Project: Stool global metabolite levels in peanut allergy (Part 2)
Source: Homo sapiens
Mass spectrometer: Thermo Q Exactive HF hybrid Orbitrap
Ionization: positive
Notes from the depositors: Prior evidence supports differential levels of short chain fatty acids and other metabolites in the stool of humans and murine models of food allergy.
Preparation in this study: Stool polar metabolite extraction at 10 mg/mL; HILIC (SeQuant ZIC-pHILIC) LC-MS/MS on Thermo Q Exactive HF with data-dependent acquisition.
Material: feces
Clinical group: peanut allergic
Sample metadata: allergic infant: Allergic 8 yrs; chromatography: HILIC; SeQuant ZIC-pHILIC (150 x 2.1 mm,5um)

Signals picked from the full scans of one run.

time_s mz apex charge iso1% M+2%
513 178.108 5.7e5 - - -
513 189.076 5.1e5 - - -
513 166.087 4.0e5 - - -
513 313.189 2.0e5 - - -
513 194.102 1.8e5 - - -
513 112.051 1.7e5 - - -
513 261.182 1.6e5 - - -
515 228.159 8.3e5 - - -
515 217.101 6.8e5 - - -
515 174.077 3.9e5 - - -
515 186.113 2.5e5 - - -
515 272.159 2.3e5 - - -
515 150.113 2.2e5 - - -
515 342.164 2.1e5 - - -
515 326.178 1.6e5 - - -
515 114.066 1.6e5 - - -
515 190.071 1.5e5 - - -
515 130.061 1.5e5 - - -
515 224.113 1.4e5 - - -
515 296.135 1.4e5 - - -
515 274.130 1.4e5 - - -
515 234.077 1.3e5 - - -
516 228.087 4.2e5 - - -
516 156.077 3.6e5 - - -
516 204.134 3.5e5 - - -
516 244.092 2.4e5 - - -
516 188.104 1.8e5 - - -
516 180.077 1.7e5 - - -
516 125.071 1.6e5 - - -
516 261.125 1.4e5 - - -
516 265.119 1.3e5 - - -
518 132.130 8.7e5 3 18 -
518 83.061 8.5e5 - - -
518 244.117 4.8e5 - - -
518 274.093 2.4e5 - - -
518 226.048 1.5e5 - - -
519 228.160 8.6e5 - - -
519 341.169 4.4e5 - - -
519 285.092 4.3e5 - - -
519 279.107 3.7e5 - - -
519 190.082 3.4e5 - - -
519 259.130 3.0e5 - - -
519 274.091 2.6e5 - - -
519 214.092 2.1e5 - - -
519 202.144 2.1e5 - - -
519 233.114 1.8e5 - - -
519 261.180 1.8e5 - - -
519 631.123 1.7e5 - - -
519 131.742 1.7e5 - - -
519 186.113 1.7e5 - - -
519 211.119 1.6e5 - - -
519 331.232 1.6e5 - - -
519 290.124 1.5e5 - - -
519 231.098 1.4e5 - - -
521 204.135 5.4e5 - - -
521 223.101 5.4e5 - - -
521 176.129 5.2e5 - - -
521 244.119 5.2e5 - - -
521 208.118 3.9e5 - - -
521 198.088 3.9e5 - - -
521 87.045 3.5e5 - - -
521 270.144 3.3e5 - - -
521 270.146 3.0e5 - - -
521 171.102 2.2e5 - - -
521 406.148 2.2e5 - - -
521 227.103 1.5e5 - - -
521 302.125 1.4e5 - - -
522 237.105 4.6e5 - - -
522 285.089 4.5e5 - - -
522 228.086 4.4e5 - - -
522 341.172 4.1e5 - - -
522 228.124 4.1e5 - - -
522 256.130 4.0e5 - - -
522 202.145 3.4e5 - - -
522 256.128 3.4e5 - - -
522 258.135 3.1e5 - - -
522 279.104 2.9e5 - - -
522 200.092 2.7e5 - - -
522 263.140 2.5e5 - - -
522 274.148 2.4e5 - - -
522 189.113 2.4e5 - - -
522 302.133 2.3e5 - - -
522 258.152 2.2e5 - - -
522 216.135 2.2e5 - - -
522 210.076 2.1e5 - - -
522 292.141 2.0e5 - - -
522 132.157 2.0e5 - - -
522 182.082 2.0e5 - - -
522 296.133 1.8e5 - - -
522 331.186 1.8e5 - - -
522 335.159 1.6e5 - - -
522 132.086 1.5e5 - - -
522 406.152 1.5e5 - - -
522 270.096 1.4e5 - - -
522 216.160 1.4e5 - - -
522 132.118 1.4e5 - - -
522 277.123 1.3e5 - - -
524 174.077 8.5e5 - - -
524 132.074 8.2e5 - - -
524 205.101 4.2e5 - - -
524 133.099 4.1e5 - - -
524 263.138 3.8e5 - - -
524 258.132 3.6e5 - - -
524 310.149 3.1e5 - - -
524 204.604 2.9e5 - - -
524 274.151 2.6e5 - - -
524 166.087 2.6e5 - - -
524 310.152 2.6e5 - - -
524 204.124 2.6e5 - - -
524 247.130 2.6e5 - - -
524 212.112 2.5e5 - - -
524 385.174 2.3e5 - - -
524 253.120 2.3e5 - - -
524 192.087 2.3e5 - - -
524 283.127 2.3e5 - - -
524 196.098 2.3e5 - - -
524 230.150 2.2e5 - - -
524 226.169 2.0e5 - - -
524 210.077 2.0e5 - - -
524 224.113 1.9e5 - - -
524 201.088 1.9e5 - - -
524 288.106 1.5e5 - - -
524 266.123 1.4e5 - - -
524 302.122 1.3e5 - - -
524 287.136 1.3e5 - - -
526 122.024 9.0e5 - - -
526 227.139 5.0e5 - - -
526 221.113 4.3e5 - - -
526 242.101 3.8e5 - - -
526 213.095 3.4e5 - - -
526 81.045 3.3e5 - - -
526 234.096 3.3e5 - - -
526 214.119 2.7e5 - - -
526 212.114 2.7e5 - - -
526 199.069 2.3e5 - - -
526 225.132 2.3e5 - - -
526 190.083 2.1e5 - - -
526 139.018 2.1e5 - - -
526 195.113 2.1e5 - - -
526 224.093 2.0e5 - - -
526 234.078 1.9e5 - - -
526 341.181 1.9e5 - - -
526 122.072 1.8e5 - - -
526 287.134 1.7e5 - - -
526 308.136 1.5e5 - - -
526 128.071 1.5e5 - - -
526 284.112 1.4e5 - - -
526 321.166 1.4e5 - - -
526 258.183 1.4e5 - - -
527 250.110 5.0e5 - - -
527 221.114 3.9e5 - - -
527 312.162 3.4e5 - - -
527 228.122 2.5e5 - - -
527 297.089 2.2e5 - - -
527 96.045 2.1e5 - - -
527 90.056 1.8e5 - - -
527 118.050 1.7e5 - - -
527 161.101 1.5e5 - - -
527 159.066 1.5e5 - - -
527 233.103 1.3e5 - - -
529 321.154 7.4e5 1 18 -
529 274.141 4.2e5 - - -
529 234.098 3.6e5 - - -
529 217.119 2.8e5 - - -
529 100.040 2.2e5 - - -
529 325.149 1.4e5 - - -
529 130.113 1.4e5 - - -
530 321.157 7.9e5 1 17 -
530 246.134 6.9e5 - - -
530 349.174 6.4e5 1 28 -
530 276.154 6.3e5 - - -
530 349.177 6.2e5 1 29 -
530 250.112 5.3e5 - - -
530 147.077 4.8e5 - - -
530 195.087 4.2e5 - - -
530 255.107 4.2e5 - - -
530 217.068 3.6e5 - - -
530 262.127 3.6e5 - - -
530 171.113 3.2e5 - - -
530 255.135 3.1e5 - - -
530 285.157 2.8e5 - - -
530 221.129 2.8e5 - - -
530 215.102 2.7e5 - - -
530 286.141 2.7e5 - - -
530 283.130 2.6e5 - - -
530 241.119 2.5e5 - - -
530 229.119 2.3e5 - - -
530 297.092 2.2e5 - - -
530 230.151 2.1e5 - - -
530 341.184 2.0e5 - - -
530 202.119 2.0e5 - - -
530 385.199 1.8e5 - - -
530 118.051 1.6e5 - - -
530 288.109 1.5e5 - - -
532 246.133 6.2e5 - - -
532 217.069 3.4e5 - - -
532 227.140 3.3e5 - - -
532 187.071 2.7e5 - - -
532 90.056 2.2e5 - - -
532 128.071 1.8e5 - - -
